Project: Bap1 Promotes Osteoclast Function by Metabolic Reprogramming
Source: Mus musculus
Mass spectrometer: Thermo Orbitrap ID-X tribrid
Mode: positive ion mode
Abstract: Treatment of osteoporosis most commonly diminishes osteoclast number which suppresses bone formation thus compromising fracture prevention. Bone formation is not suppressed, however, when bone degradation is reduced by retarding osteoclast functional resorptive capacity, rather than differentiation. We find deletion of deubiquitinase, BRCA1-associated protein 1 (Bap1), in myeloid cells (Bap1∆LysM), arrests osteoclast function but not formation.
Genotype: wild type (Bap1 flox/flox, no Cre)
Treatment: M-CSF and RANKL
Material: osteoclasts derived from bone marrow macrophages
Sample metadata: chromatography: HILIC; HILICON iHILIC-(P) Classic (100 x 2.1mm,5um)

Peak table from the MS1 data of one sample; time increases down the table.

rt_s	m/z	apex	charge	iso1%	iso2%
583	254.175	4.3e3	-	-	-
583	113.035	4.2e3	-	-	-
583	154.098	3.9e3	-	-	-
585	133.097	4.0e4	-	-	-
585	138.074	2.6e4	-	-	-
585	141.114	1.3e4	-	-	-
585	244.651	8.9e3	-	-	-
585	190.107	5.5e3	-	-	-
585	444.304	5.0e3	-	-	-
585	126.091	4.9e3	-	-	-
585	127.061	4.4e3	-	-	-
585	193.132	4.2e3	-	-	-
587	186.124	9.1e3	-	-	-
587	277.199	3.8e3	-	-	-
589	283.164	6.7e3	-	-	-
589	146.118	4.8e3	-	-	-
589	199.108	4.0e3	-	-	-
591	123.100	4.1e4	-	-	-
591	255.098	3.8e4	1	14	-
591	988.529	1.6e4	-	-	-
591	264.679	1.3e4	-	-	-
591	228.146	8.2e3	-	-	-
591	401.879	7.4e3	-	-	-
591	460.880	5.9e3	-	-	-
591	141.091	4.9e3	-	-	-
591	112.039	4.7e3	-	-	-
591	269.211	4.5e3	-	-	-
591	122.060	4.3e3	-	-	-
591	138.055	4.1e3	-	-	-
591	222.152	4.0e3	-	-	-
591	313.176	4.0e3	-	-	-
591	115.070	4.0e3	-	-	-
591	443.297	3.9e3	-	-	-
591	182.092	3.8e3	-	-	-
593	264.899	8.5e3	-	-	-
593	153.091	5.0e3	-	-	-
593	165.102	5.0e3	-	-	-
593	250.942	4.7e3	-	-	-
595	171.113	6.1e4	-	-	-
595	124.087	5.8e4	-	-	-
595	160.076	1.2e4	-	-	-
595	988.705	9.6e3	-	-	-
595	139.018	7.1e3	-	-	-
595	442.870	6.7e3	-	-	-
595	194.118	6.0e3	-	-	-
595	119.060	5.2e3	-	-	-
595	113.082	4.6e3	-	-	-
596	189.135	1.7e4	-	-	-
596	245.161	1.1e4	-	-	-
596	223.157	7.5e3	-	-	-
596	88.087	7.1e3	-	-	-
596	173.128	5.2e3	-	-	-
598	130.109	1.1e5	-	-	-
598	988.819	9.4e3	-	-	-
598	344.228	6.3e3	-	-	-
600	161.128	6.3e4	1	8	9
600	144.102	2.6e4	-	-	-
600	126.077	8.1e3	-	-	-
600	212.128	6.4e3	-	-	-
600	223.649	6.2e3	-	-	-
602	102.128	6.5e4	-	-	-
602	236.156	1.3e4	-	-	-
602	206.154	8.7e3	-	-	-
602	152.107	8.3e3	-	-	-
602	208.653	7.9e3	-	-	-
602	121.076	6.4e3	-	-	-
602	115.075	5.5e3	-	-	-
602	459.293	5.2e3	-	-	-
602	171.149	5.0e3	-	-	-
602	230.150	4.7e3	-	-	-
602	134.081	4.6e3	-	-	-
604	243.145	4.9e3	-	-	-
604	227.128	4.0e3	-	-	-
606	246.181	1.5e5	1	11	-
606	223.148	6.7e4	2	15	-
606	317.193	8.3e3	-	-	-
606	244.191	7.5e3	-	-	-
606	106.053	7.5e3	-	-	-
606	193.134	4.8e3	-	-	-
606	270.148	4.0e3	-	-	-
606	137.107	3.9e3	-	-	-
608	91.029	4.2e4	-	-	-
608	214.634	1.3e4	-	-	-
608	445.288	8.8e3	-	-	-
608	111.080	7.3e3	-	-	-
608	418.869	7.0e3	-	-	-
608	224.950	6.6e3	-	-	-
608	258.156	6.4e3	-	-	-
608	89.071	5.7e3	-	-	-
608	302.976	5.3e3	-	-	-
608	169.086	4.8e3	-	-	-
608	596.852	4.5e3	-	-	-
608	150.077	4.2e3	-	-	-
608	320.894	4.0e3	-	-	-
608	410.041	3.9e3	-	-	-
610	594.845	1.1e4	-	-	-
610	147.092	5.9e3	-	-	-
610	180.102	4.4e3	-	-	-
610	658.826	4.3e3	-	-	-
610	618.790	3.8e3	-	-	-
612	124.087	5.8e4	-	-	-
612	284.177	1.7e4	-	-	-
612	113.060	4.5e3	-	-	-
612	181.122	4.2e3	-	-	-
614	238.153	3.8e4	2	26	-
614	133.063	5.8e3	-	-	-
614	260.148	5.5e3	-	-	-
614	183.102	4.4e3	-	-	-
616	284.870	3.1e4	-	-	-
616	460.834	2.7e4	-	-	-
616	482.816	8.4e3	-	-	-
616	372.260	6.3e3	-	-	-
616	346.245	5.5e3	-	-	-
616	502.789	4.8e3	-	-	-
618	262.888	9.4e4	-	-	-
618	433.897	6.3e4	-	-	-
618	438.852	3.7e4	-	-	-
618	592.834	2.1e4	-	-	-
618	514.858	1.6e4	-	-	-
618	274.959	1.3e4	-	-	-
618	673.796	1.1e4	-	-	-
618	636.798	1.0e4	-	-	-
618	259.937	9.7e3	-	-	-
618	366.193	9.0e3	-	-	-
618	519.814	8.9e3	-	-	-
618	306.852	8.0e3	-	-	-
618	475.299	7.3e3	-	-	-
618	497.832	6.7e3	-	-	-
618	279.915	5.5e3	-	-	-
618	609.861	5.3e3	-	-	-
618	658.780	5.3e3	-	-	-
618	214.130	5.3e3	-	-	-
618	278.862	5.2e3	-	-	-
618	300.844	4.4e3	-	-	-
618	269.211	4.0e3	-	-	-
618	455.878	3.9e3	-	-	-
620	114.066	7.6e4	-	-	-
620	102.128	7.0e4	-	-	-
620	193.998	3.6e4	-	-	-
620	325.161	3.0e4	1	17	-
620	614.816	2.1e4	-	-	-
620	162.009	1.8e4	-	-	-
620	128.082	1.4e4	-	-	-
620	165.051	1.2e4	-	-	-
620	444.380	9.3e3	1	34	-
620	695.777	8.9e3	-	-	-
620	164.007	8.7e3	-	-	-
620	475.854	7.8e3	-	-	-
620	790.780	6.6e3	-	-	-
620	524.770	6.1e3	-	-	-
620	250.941	5.6e3	-	-	-
620	812.761	5.0e3	-	-	-
620	162.112	4.3e3	-	-	-
620	721.507	4.1e3	-	-	-
620	113.082	3.9e3	-	-	-
621	146.980	1.5e5	-	-	-
621	147.113	6.7e4	-	-	-
621	88.112	4.2e4	-	-	-
621	130.086	2.0e4	-	-	-
621	344.228	4.3e3	-	-	-
621	150.066	4.2e3	-	-	-
621	139.123	4.0e3	-	-	-
623	562.976	6.0e3	-	-	-
623	252.940	5.5e3	-	-	-
623	155.118	3.9e3	-	-	-
625	173.478	1.6e4	-	-	-
625	244.140	1.3e4	-	-	-
625	144.066	8.2e3	-	-	-
625	263.166	6.9e3	-	-	-
625	584.959	6.2e3	-	-	-
625	387.012	6.2e3	-	-	-
625	408.994	6.1e3	-	-	-
627	345.059	2.6e4	-	-	-
627	499.041	1.7e4	-	-	-
627	323.077	7.8e3	-	-	-
627	146.165	6.4e3	-	-	-
627	147.116	5.9e3	-	-	-
627	405.025	5.6e3	-	-	-
627	231.145	4.7e3	-	-	-
627	243.109	3.9e3	-	-	-
629	212.095	2.0e5	-	-	-
629	84.081	1.4e5	1	4	-
629	148.116	3.7e4	-	-	-
629	521.023	1.8e4	-	-	-
629	367.041	1.5e4	-	-	-
629	191.077	1.4e4	-	-	-
629	389.023	7.2e3	-	-	-
629	544.968	5.6e3	-	-	-
629	675.005	4.6e3	-	-	-
629	564.986	4.2e3	-	-	-
631	269.166	9.5e3	-	-	-
631	543.005	9.3e3	-	-	-
631	696.987	8.6e3	-	-	-
631	231.069	4.4e3	-	-	-
633	141.051	6.4e3	-	-	-
635	102.128	6.4e4	-	-	-
637	123.055	1.5e5	-	-	-
637	124.087	5.0e4	-	-	-
639	441.271	4.2e3	-	-	-
639	572.851	4.0e3	-	-	-
641	164.067	8.4e3	-	-	-
641	724.993	6.4e3	-	-	-
641	572.974	5.2e3	-	-	-
641	428.273	5.1e3	-	-	-
643	268.104	8.3e4	-	-	-
643	136.062	7.5e4	-	-	-
643	130.098	7.2e4	-	-	-
643	176.116	6.2e4	1	7	-
643	214.640	4.4e4	2	25	-
643	197.101	4.2e4	-	-	-
643	258.110	2.2e4	-	-	-
643	373.065	1.4e4	-	-	-
643	70.065	1.3e4	-	-	-
643	571.011	8.5e3	-	-	-
643	137.046	7.9e3	-	-	-
643	131.082	7.3e3	-	-	-
643	549.029	6.9e3	-	-	-
643	550.992	5.6e3	-	-	-
643	147.076	5.5e3	-	-	-
643	433.032	4.3e3	-	-	-
643	161.071	4.1e3	-	-	-
644	132.077	1.6e5	-	-	-
644	158.092	1.1e5	1	5	-
644	116.071	7.4e4	1	4	-
644	104.107	4.1e4	-	-	-
644	337.899	4.0e4	-	-	-
644	175.116	3.4e4	-	-	-
644	175.115	3.0e4	-	-	-
644	173.479	1.9e4	-	-	-
644	219.083	1.8e4	-	-	-
644	395.047	1.7e4	-	-	-
644	114.103	1.1e4	-	-	-
644	157.108	1.0e4	-	-	-
644	194.085	9.0e3	-	-	-
644	176.974	8.2e3	-	-	-
644	179.091	6.2e3	-	-	-
644	342.855	6.2e3	-	-	-
644	270.148	5.1e3	-	-	-
644	148.061	4.6e3	-	-	-
644	592.993	4.3e3	-	-	-
644	527.047	4.3e3	-	-	-
646	175.126	1.8e4	-	-	-
646	252.163	8.3e3	-	-	-
646	175.127	8.0e3	-	-	-
646	203.183	5.8e3	-	-	-
646	127.061	4.4e3	-	-	-
646	215.140	4.2e3	-	-	-
648	92.037	2.0e5	-	-	-
648	604.385	1.3e4	-	-	-
648	189.135	1.1e4	-	-	-
648	148.087	9.2e3	-	-	-
650	124.041	4.8e3	-	-	-
650	80.049	4.7e3	-	-	-
652	376.893	4.8e3	-	-	-
652	169.076	4.5e3	-	-	-
654	138.091	1.9e5	-	-	-
654	123.055	1.5e5	-	-	-
654	234.206	5.9e3	-	-	-
654	69.045	5.3e3	-	-	-
656	146.980	1.4e5	-	-	-
656	258.920	7.4e3	-	-	-
656	125.038	5.0e3	-	-	-
656	442.870	4.9e3	-	-	-
656	704.863	4.8e3	-	-	-
656	177.975	4.6e3	-	-	-
656	550.869	3.9e3	-	-	-
656	89.060	3.9e3	-	-	-
658	124.087	4.9e4	-	-	-
658	596.809	9.4e3	-	-	-
658	119.060	4.0e3	-	-	-
660	574.827	1.1e4	-	-	-
660	141.113	9.7e3	-	-	-
660	202.924	6.3e3	-	-	-
660	153.066	5.3e3	-	-	-
662	193.134	4.5e3	-	-	-
664	109.101	5.8e3	-	-	-
666	198.953	8.3e4	-	-	-
666	417.866	1.3e4	-	-	-
666	104.082	1.0e4	-	-	-
666	146.081	8.1e3	-	-	-
666	280.902	6.8e3	-	-	-
666	163.133	6.2e3	-	-	-
667	83.061	3.3e4	-	-	-
667	111.080	5.5e3	-	-	-
667	338.342	4.6e3	-	-	-
669	124.086	4.2e4	-	-	-
669	127.050	6.6e3	-	-	-
669	324.909	4.3e3	-	-	-
671	411.918	5.1e3	-	-	-
671	95.086	5.0e3	-	-	-
671	658.827	4.9e3	-	-	-
671	618.790	4.7e3	-	-	-
673	138.091	1.9e5	-	-	-
673	236.950	5.1e3	-	-	-
673	195.138	4.4e3	-	-	-
673	94.065	4.3e3	-	-	-
673	165.102	3.8e3	-	-	-
675	146.980	1.7e5	-	-	-
675	114.066	7.4e4	1	5	-
675	124.087	4.8e4	-	-	-
675	259.966	1.7e4	-	-	-
675	202.924	7.7e3	-	-	-
675	482.862	5.0e3	-	-	-
675	153.077	4.9e3	-	-	-
675	275.988	4.6e3	-	-	-
675	156.102	4.5e3	-	-	-
675	126.091	4.4e3	-	-	-
675	128.107	4.0e3	-	-	-
677	123.055	1.7e5	-	-	-
677	129.077	8.9e3	-	-	-
677	460.837	6.7e3	-	-	-
677	398.875	6.2e3	-	-	-
677	100.051	4.5e3	-	-	-
677	155.082	4.3e3	-	-	-
677	154.086	4.2e3	-	-	-
679	136.062	6.1e4	-	-	-
679	102.128	4.9e4	-	-	-
679	99.055	3.5e4	-	-	-
679	132.077	3.5e4	-	-	-
679	276.930	1.6e4	-	-	-
679	108.056	8.9e3	-	-	-
679	103.956	7.2e3	-	-	-
679	302.927	4.7e3	-	-	-
679	155.107	4.4e3	-	-	-
679	173.082	3.9e3	-	-	-
681	212.095	2.0e5	-	-	-
681	198.953	8.2e4	-	-	-
681	171.113	6.6e4	-	-	-
681	88.112	3.9e4	-	-	-
681	74.071	1.1e4	-	-	-
681	277.977	1.1e4	-	-	-
681	192.088	8.9e3	-	-	-
681	236.909	8.8e3	-	-	-
681	106.053	5.7e3	-	-	-
681	302.976	4.9e3	-	-	-
681	160.087	4.7e3	-	-	-
681	132.121	4.0e3	-	-	-
681	72.044	4.0e3	-	-	-
681	140.071	4.0e3	-	-	-
683	298.912	1.3e4	-	-	-
683	139.050	6.0e3	-	-	-
683	420.857	5.3e3	-	-	-
683	279.960	4.6e3	-	-	-
683	153.091	4.4e3	-	-	-
685	161.082	4.3e3	-	-	-
687	212.095	1.9e5	-	-	-
687	111.080	6.6e3	-	-	-
687	514.858	5.3e3	-	-	-
687	116.082	5.3e3	-	-	-
687	171.149	4.4e3	-	-	-
687	113.060	3.9e3	-	-	-
689	478.848	6.5e3	-	-	-
689	418.869	6.2e3	-	-	-
689	200.128	4.4e3	-	-	-
689	158.081	4.2e3	-	-	-
691	220.935	1.1e5	-	-	-
691	128.954	6.1e4	-	-	-
691	396.899	4.6e4	-	-	-
691	434.855	6.4e3	-	-	-
691	135.092	4.2e3	-	-	-
691	302.884	4.0e3	-	-	-
693	418.881	4.0e4	-	-	-
693	75.055	1.6e4	-	-	-
693	235.966	1.4e4	-	-	-
693	594.845	1.3e4	-	-	-
693	151.097	1.2e4	-	-	-
693	320.894	8.3e3	-	-	-
693	111.080	6.6e3	-	-	-
693	108.081	5.4e3	-	-	-
695	440.863	2.9e4	-	-	-
695	616.827	1.1e4	-	-	-
695	258.891	7.4e3	-	-	-
695	638.809	6.2e3	-	-	-
695	540.822	6.2e3	-	-	-
695	456.837	5.2e3	-	-	-
695	150.077	5.0e3	-	-	-
695	518.840	4.0e3	-	-	-
696	462.845	2.3e4	-	-	-
696	103.956	9.3e3	-	-	-
696	660.791	6.1e3	-	-	-
696	342.876	5.9e3	-	-	-
698	198.953	9.4e4	-	-	-
698	90.091	3.7e4	-	-	-
698	132.077	1.3e4	-	-	-
698	484.827	9.4e3	-	-	-
698	302.855	7.0e3	-	-	-
698	98.072	5.9e3	-	-	-
698	546.827	5.7e3	-	-	-
698	382.869	4.5e3	-	-	-
698	101.107	4.4e3	-	-	-
700	114.066	7.1e4	-	-	-
700	72.081	3.0e4	-	-	-
700	622.810	8.0e3	-	-	-
702	157.170	9.0e4	-	-	-
702	207.124	1.0e4	-	-	-
702	684.811	8.2e3	-	-	-
702	706.793	7.4e3	-	-	-
702	476.827	7.1e3	-	-	-
702	113.107	5.7e3	-	-	-
704	220.935	1.9e5	-	-	-
